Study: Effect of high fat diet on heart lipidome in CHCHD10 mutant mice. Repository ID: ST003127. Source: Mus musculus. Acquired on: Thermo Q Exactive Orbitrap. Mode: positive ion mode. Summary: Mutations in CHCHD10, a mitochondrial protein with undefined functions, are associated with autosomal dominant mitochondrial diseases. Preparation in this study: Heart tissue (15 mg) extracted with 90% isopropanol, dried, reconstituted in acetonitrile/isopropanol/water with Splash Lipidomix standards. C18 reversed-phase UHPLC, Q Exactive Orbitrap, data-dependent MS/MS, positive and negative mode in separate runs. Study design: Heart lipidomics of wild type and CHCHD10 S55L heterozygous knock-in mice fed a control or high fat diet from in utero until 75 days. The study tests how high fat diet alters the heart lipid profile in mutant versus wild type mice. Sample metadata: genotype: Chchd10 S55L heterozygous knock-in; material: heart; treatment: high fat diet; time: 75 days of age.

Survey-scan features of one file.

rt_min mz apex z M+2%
21.14 282.2789 3.7e5 - -
21.14 455.3724 3.3e5 - -
21.16 810.6821 5.4e6 1 14
21.16 790.6545 2.7e6 1 -
21.16 792.6683 1.9e6 1 16
21.16 759.6087 1.9e6 1 18
21.16 830.6605 1.7e6 1 -
21.16 628.5633 1.3e6 1 -
21.16 607.5856 1.0e6 1 -
21.16 848.6369 9.7e5 1 -
21.16 369.3512 9.6e5 1 -
21.16 795.6093 9.2e5 1 -
21.16 898.7670 7.2e5 1 -
21.16 387.2887 6.5e5 1 -
21.16 491.3726 4.7e5 - -
21.16 785.5665 4.4e5 - -
21.16 744.5883 3.8e5 - -
21.18 827.6987 5.7e6 1 15
21.18 929.7371 1.4e6 1 14
21.18 804.6459 9.9e5 1 -
21.18 849.6820 8.2e5 1 -
21.18 881.6791 4.1e5 - -
21.18 903.7214 3.8e5 - -
21.20 813.6234 2.6e6 - -
21.20 924.7835 1.7e6 1 -
21.20 800.6518 3.8e5 - -
21.22 808.6633 5.1e6 1 -
21.22 568.5654 9.5e5 1 -
21.22 698.5919 8.6e5 1 -
21.22 839.6807 4.6e5 - -
21.24 833.7085 3.9e6 1 17
21.24 811.6637 1.6e6 1 -
21.24 822.6215 1.6e6 1 -
21.24 927.7225 9.3e5 - -
21.24 855.6933 6.1e5 - -
21.24 858.6370 6.0e5 1 43
21.24 880.6730 5.4e5 - -
21.26 766.6540 3.6e6 1 18
21.26 908.6423 1.4e6 1 -
21.26 774.6357 1.0e6 1 -
21.26 891.6554 6.8e5 1 -
21.26 604.6015 6.8e5 1 -
21.26 724.6078 6.6e5 1 -
21.26 622.6124 4.7e5 - -
21.26 881.6234 3.7e5 - -
21.28 839.6380 2.4e6 1 22
21.28 922.7683 1.8e6 1 -
21.28 921.7564 7.9e5 - -
21.28 896.7519 4.5e5 - -
21.28 926.7900 3.3e5 - -
21.28 515.4117 3.2e5 - -
21.30 754.6544 5.0e6 1 15
21.30 878.6986 2.3e6 1 18
21.30 950.7993 1.2e6 1 -
21.30 652.5514 8.3e5 - -
21.30 874.7109 6.4e5 - -
21.30 1160.0021 5.2e5 - -
21.30 481.3883 3.8e5 - -
21.30 904.7192 3.3e5 - -
21.32 780.6697 3.7e6 1 18
21.32 1186.0164 2.9e6 1 34
21.32 714.6027 2.4e6 1 -
21.32 607.4693 1.8e6 1 -
21.32 785.6250 1.2e6 1 -
21.32 832.6182 1.2e6 1 -
21.32 801.6213 1.2e6 - -
21.32 569.5137 9.7e5 - -
21.32 678.5663 8.8e5 1 -
21.32 704.6170 7.7e5 1 -
21.32 719.5573 5.7e5 1 -
21.32 737.6276 3.9e5 - -
21.32 666.5817 3.5e5 - -
21.34 627.5339 3.4e6 1 -
21.34 693.5415 2.9e6 1 12
21.34 361.2730 1.8e6 1 -
21.34 920.7532 1.3e6 - -
21.34 671.5600 1.1e6 1 -
21.34 654.6023 9.2e5 1 -
21.34 287.2363 7.6e5 - -
21.34 746.6389 5.9e5 - -
21.34 672.5915 5.9e5 1 -
21.34 917.6621 3.6e5 - -
21.34 269.2259 3.4e5 - -
21.36 629.5497 4.7e6 1 -
21.36 646.5756 2.1e6 1 -
21.36 948.7837 1.4e6 - -
21.36 725.3954 1.2e6 1 -
21.36 830.6013 1.1e6 1 -
21.36 651.5311 1.0e6 - -
21.36 928.7617 9.7e5 - -
21.36 655.5647 6.7e5 - -
21.36 895.6808 6.2e5 1 -
21.36 656.5677 4.8e5 - -
21.36 958.8060 3.8e5 - -
21.36 713.6110 3.4e5 - -
21.38 912.7041 2.2e6 1 25
21.38 918.6944 6.5e5 1 -
21.38 951.7248 5.4e5 - -
21.38 752.5040 4.4e5 - -
21.38 836.5421 3.5e5 - -
21.40 852.6828 1.6e6 1 -
21.40 856.6761 1.3e6 1 27
21.40 900.7281 7.6e5 1 -
21.40 798.6333 7.0e5 1 -
21.40 711.5137 6.4e5 1 -
21.40 265.2521 5.7e5 - -
21.40 694.6335 4.9e5 - -
21.40 831.6939 4.2e5 - -
21.42 955.7534 9.6e5 1 -
21.42 702.4878 8.2e5 1 -
21.42 947.7710 7.0e5 - -
21.42 712.6080 6.8e5 - -
21.42 704.5819 5.6e5 - -
21.42 754.6182 3.8e5 - -
21.44 728.5038 1.2e6 - -
21.44 953.7381 9.3e5 1 -
21.44 949.7867 9.0e5 - -
21.44 701.4847 4.4e5 - -
21.44 928.7235 3.9e5 - -
21.46 365.3044 1.6e6 1 -
21.46 843.7060 3.6e5 - -
21.46 685.2029 3.3e5 - -
21.48 804.6682 7.9e5 1 -
21.48 929.7618 4.1e5 - -
21.50 746.6070 3.8e6 1 19
21.50 810.6360 2.3e6 1 -
21.50 685.5165 2.0e6 1 15
21.50 647.5592 2.0e6 1 -
21.50 834.6357 1.2e6 - -
21.50 926.7476 1.1e6 - -
21.50 996.7300 6.5e5 1 -
21.50 729.5072 5.4e5 - -
21.50 856.6170 3.7e5 - -
21.50 1193.7962 3.2e5 - -
21.52 695.7011 1.8e6 1 -
21.52 632.5378 1.7e6 1 23
21.52 638.6151 1.5e6 1 -
21.52 680.6181 1.3e6 1 -
21.52 552.5709 1.2e6 1 -
21.52 974.7500 1.0e6 1 29
21.52 558.5604 9.4e5 1 -
21.52 367.3201 9.2e5 - -
21.52 731.5774 6.2e5 - -
21.52 931.7004 3.3e5 1 -
21.52 719.7019 3.2e5 - -
21.54 878.7424 2.0e6 1 -
21.54 681.6855 1.8e6 1 -
21.54 684.5694 1.1e6 1 -
21.54 578.6590 1.1e6 1 -
21.54 747.7325 1.0e6 1 -
21.54 828.6833 1.0e6 1 29
21.54 769.5580 8.9e5 1 -
21.54 838.6305 7.8e5 - -
21.54 652.6340 7.5e5 1 -
21.54 793.5560 7.3e5 - -
21.54 263.2367 4.7e5 - -
21.54 1188.1558 4.5e5 1 -
21.54 690.6481 4.4e5 1 -
21.54 742.6172 4.3e5 1 -
21.54 704.6647 4.0e5 - -
21.54 667.6675 3.8e5 - -
21.54 766.5353 3.8e5 - -
21.56 726.6233 2.9e6 1 -
21.56 733.7167 8.9e5 1 -
21.56 579.5344 7.7e5 - -
21.56 453.3569 5.8e5 - -
21.56 561.5241 5.8e5 1 -
21.56 606.5521 5.1e5 - -
21.56 835.6380 4.9e5 - -
21.56 622.5765 4.2e5 1 -
21.56 897.7117 4.0e5 1 -
21.56 1052.7868 3.7e5 - -
21.58 752.6389 4.8e6 1 -
21.58 757.5942 1.1e6 - -
21.58 883.6986 8.4e5 1 -
21.58 822.6765 7.9e5 - -
21.58 479.3726 5.0e5 - -
21.58 786.6797 4.8e5 - -
21.58 945.7549 4.1e5 - -
21.58 831.6066 3.6e5 - -
21.58 566.5498 3.4e5 - -
21.60 818.6618 5.5e6 1 -
21.60 758.6041 5.0e6 1 -
21.60 848.6957 7.1e5 1 -
21.60 579.5829 6.9e5 - -
21.60 863.6947 4.0e5 1 -
21.60 888.7310 3.7e5 - -
21.60 693.6858 3.2e5 - -
21.62 732.5889 3.6e6 1 14
21.62 778.6547 2.8e6 1 -
21.62 721.7168 1.2e6 1 -
21.62 658.5529 1.2e6 1 20
21.62 707.7018 9.1e5 1 -
21.62 754.5708 8.9e5 1 -
21.62 714.6029 7.9e5 - -
21.62 664.6334 7.7e5 1 -
21.62 730.6174 4.3e5 - -
21.62 678.6499 4.2e5 - -
21.62 836.6959 3.7e5 - -
21.62 584.5763 3.6e5 - -
21.62 970.7685 3.3e5 - -
21.62 920.7078 3.2e5 - -
21.64 688.5866 5.2e6 1 -
21.64 803.6988 3.9e6 1 12
21.64 894.6933 3.2e6 1 30
21.64 841.7147 3.2e6 1 15
21.64 693.5421 1.8e6 1 -
21.64 910.7171 1.3e6 - -
21.64 866.6601 6.3e5 1 38
21.64 840.6430 5.3e5 1 -
21.64 825.6798 5.3e5 - -
21.64 709.5157 5.2e5 - -
21.64 774.6337 5.2e5 1 -
21.66 904.7583 5.6e6 1 -
21.66 820.6627 3.6e6 1 -
21.66 830.7078 1.6e6 1 16
21.66 874.6528 8.5e5 1 34
21.66 895.7385 6.2e5 - -
21.68 798.6810 4.3e6 1 15
21.68 930.7747 3.5e6 1 -
21.68 869.7217 7.3e5 1 -
21.68 1024.7635 5.1e5 1 -
21.68 925.6834 4.7e5 1 -
21.68 880.6735 3.7e5 - -
21.69 853.6537 4.4e6 1 22
21.69 905.6700 7.7e5 1 -
21.69 1026.7730 7.2e5 1 -
21.69 771.6499 3.9e5 - -
21.69 896.6405 3.6e5 1 -
21.71 760.6195 2.3e6 1 16
21.71 838.1820 1.4e6 1 -
21.71 768.6275 6.6e5 1 -
21.73 922.6585 2.0e6 1 -
21.73 647.5591 1.9e6 1 14
21.73 784.6192 1.2e6 - -
21.73 363.2886 5.7e5 - -
21.73 770.6473 4.2e5 - -
21.73 895.6389 3.9e5 - -
21.75 870.6927 5.1e6 1 15
21.75 670.5760 2.0e6 1 -
21.75 467.3727 1.9e6 1 -
21.75 671.5492 5.8e5 - -
21.75 824.7301 4.3e5 1 -
21.75 957.7864 3.8e5 - -
21.75 805.6494 3.5e5 - -
21.77 626.5713 3.2e6 1 10
21.77 745.5943 2.2e6 1 -
21.77 909.7135 2.0e6 - -
21.77 935.7292 1.3e6 1 -
21.77 831.6654 9.9e5 1 -
21.77 385.2731 9.0e5 1 -
21.77 591.5336 6.8e5 1 -
21.77 796.6643 6.4e5 1 -
21.77 675.5315 6.1e5 1 -
21.77 826.7116 5.7e5 - -
21.77 761.5641 5.1e5 1 -
21.77 605.5121 4.5e5 - -
21.77 892.6752 4.0e5 - -
21.77 676.5860 3.3e5 - -
21.79 771.6103 4.3e6 1 15
21.79 652.5869 2.1e6 1 12
21.79 493.3883 2.1e6 1 -
21.79 631.5268 1.7e6 1 -
21.79 808.7031 8.5e5 1 -
21.79 646.5762 7.8e5 1 -
21.79 836.7321 6.6e5 - -
21.79 820.7007 6.4e5 1 -
21.79 389.3045 5.9e5 - -
21.79 852.7267 5.4e5 1 -
21.79 813.5981 5.1e5 1 -
21.79 850.7102 4.9e5 - -
21.79 834.7172 4.8e5 1 -
21.79 600.5553 4.5e5 - -
21.79 666.5657 3.6e5 - -
21.79 647.5012 3.5e5 - -
21.79 791.6727 3.4e5 - -
21.79 974.7961 3.3e5 1 -
21.81 666.6387 2.8e6 1 12
21.81 797.6261 2.1e6 1 22
21.81 657.5426 8.4e5 - -
21.81 688.6207 7.8e5 1 -
21.81 850.6726 7.8e5 1 -
21.81 850.7483 6.2e5 1 -
21.81 857.6823 5.8e5 - -
21.83 580.6387 1.6e6 1 -
21.83 805.5938 4.3e5 - -
21.85 784.6649 4.4e6 1 16
21.85 815.6398 2.1e6 - -
21.85 596.5974 1.2e6 1 -
21.85 819.6844 5.5e5 - -
21.87 876.7272 2.1e6 1 -
21.87 802.6312 1.1e6 1 -
21.87 852.6468 9.8e5 - -
21.87 881.6827 7.4e5 1 -
21.87 662.6047 6.3e5 1 -
21.87 721.5734 6.1e5 1 -
21.87 678.6026 3.9e5 - -
21.89 810.6808 4.1e6 1 -
21.89 640.6230 2.4e6 1 12
21.89 716.6180 1.6e6 1 17
21.89 952.8151 9.9e5 1 -
21.89 714.6037 5.7e5 1 -
21.89 926.7994 5.4e5 1 -
21.89 818.6833 5.0e5 - -
21.89 773.6537 4.4e5 1 -
21.91 695.5577 4.7e6 1 12
21.91 630.5790 3.1e6 1 -
21.91 672.5921 2.2e6 1 -
21.91 677.5473 1.4e6 1 -
21.91 816.6429 1.1e6 1 -
21.91 711.5319 9.1e5 1 -
21.91 957.7710 7.5e5 1 -
21.91 660.6290 5.3e5 - -
21.91 709.7168 4.0e5 - -
21.91 831.6101 4.0e5 - -
21.93 655.5662 2.7e6 1 -
21.93 756.6700 2.2e6 1 16
21.93 653.5478 1.1e6 1 -
21.93 673.5743 9.6e5 1 -
21.93 858.6894 7.0e5 1 30
21.93 955.7564 6.6e5 1 -
21.93 762.6294 4.2e5 - -
21.93 704.5826 3.8e5 1 -
21.93 972.8265 3.5e5 - -
21.95 648.5918 1.1e6 1 -
21.95 950.7987 9.4e5 1 -
21.95 986.8370 5.2e5 1 -
21.95 628.5513 4.7e5 - -
21.95 925.7864 3.5e5 - -
21.97 818.7181 2.5e6 1 -
21.97 907.6999 2.2e6 1 -
21.97 721.7170 4.9e5 1 -
21.97 678.6501 3.3e5 - -
21.99 656.5944 5.1e6 1 10
21.99 795.6887 1.4e6 - -
21.99 654.5677 1.4e6 - -
21.99 850.6533 8.5e5 1 -
21.99 787.6396 5.8e5 1 -
21.99 632.6331 5.6e5 1 -
21.99 924.6738 3.8e5 - -
22.01 928.7597 3.8e6 1 -
22.01 680.7020 3.5e6 1 13
22.01 782.6854 2.1e6 1 14
22.01 933.7163 1.3e6 1 -
22.01 851.6988 9.5e5 1 -
22.01 652.6731 5.5e5 1 -
22.01 651.6494 4.2e5 - -
22.03 666.6854 9.3e5 1 -
22.03 831.7010 8.8e5 - -
22.03 856.7136 6.1e5 1 -
22.03 361.2731 3.7e5 - -
22.05 680.5820 2.9e6 1 11
22.05 596.5966 9.6e5 - -
22.05 833.7063 5.6e5 - -
22.05 845.7220 3.7e5 1 -
22.05 685.5383 3.2e5 - -
22.07 906.2581 5.1e6 1 75
22.07 972.7820 3.6e5 - -
22.09 804.6829 2.3e6 1 74
22.09 706.5974 2.0e6 1 16
22.09 1028.7881 1.5e6 1 34
22.09 1033.7437 7.4e5 1 -
22.11 631.5655 4.3e6 1 12
22.11 367.3202 2.4e6 1 -
22.11 635.5005 1.5e6 1 -
22.11 885.7118 1.5e6 1 -
22.11 687.5322 1.2e6 1 -
22.11 649.5749 1.0e6 1 -
22.11 1054.8039 7.9e5 1 36
22.11 774.3552 6.6e5 - -
22.11 704.5056 4.3e5 - -
22.11 953.7196 4.0e5 - -
22.11 713.5298 3.9e5 - -
22.11 954.7755 3.9e5 - -
22.13 933.7928 5.5e6 - -
22.13 911.7285 5.3e6 1 22
22.13 661.5159 5.1e6 1 12
22.13 313.2731 4.4e6 1 -
22.13 623.5604 3.9e6 1 11
22.13 937.7446 2.9e6 - -
22.13 880.7565 2.9e6 1 20
22.13 871.7371 1.5e6 1 -
22.13 753.4273 1.3e6 1 -
22.13 730.5189 9.5e5 1 -
22.13 939.7534 8.5e5 1 -
22.13 597.5445 7.9e5 1 -
22.13 927.7004 7.9e5 1 -
22.13 682.6340 6.9e5 1 -
22.13 696.6481 3.3e5 - -
22.15 581.5503 3.4e6 1 12
22.15 657.5798 2.2e6 1 13
22.15 813.6825 1.1e6 1 -
22.15 674.6061 1.1e6 1 24
22.15 898.7583 6.2e5 - -
22.15 679.5630 5.6e5 - -
22.15 555.5338 4.5e5 1 -
22.15 1059.7586 4.0e5 1 -
22.15 829.6514 3.2e5 - -
22.17 563.5390 3.2e6 1 8
22.17 686.5839 1.7e6 1 -
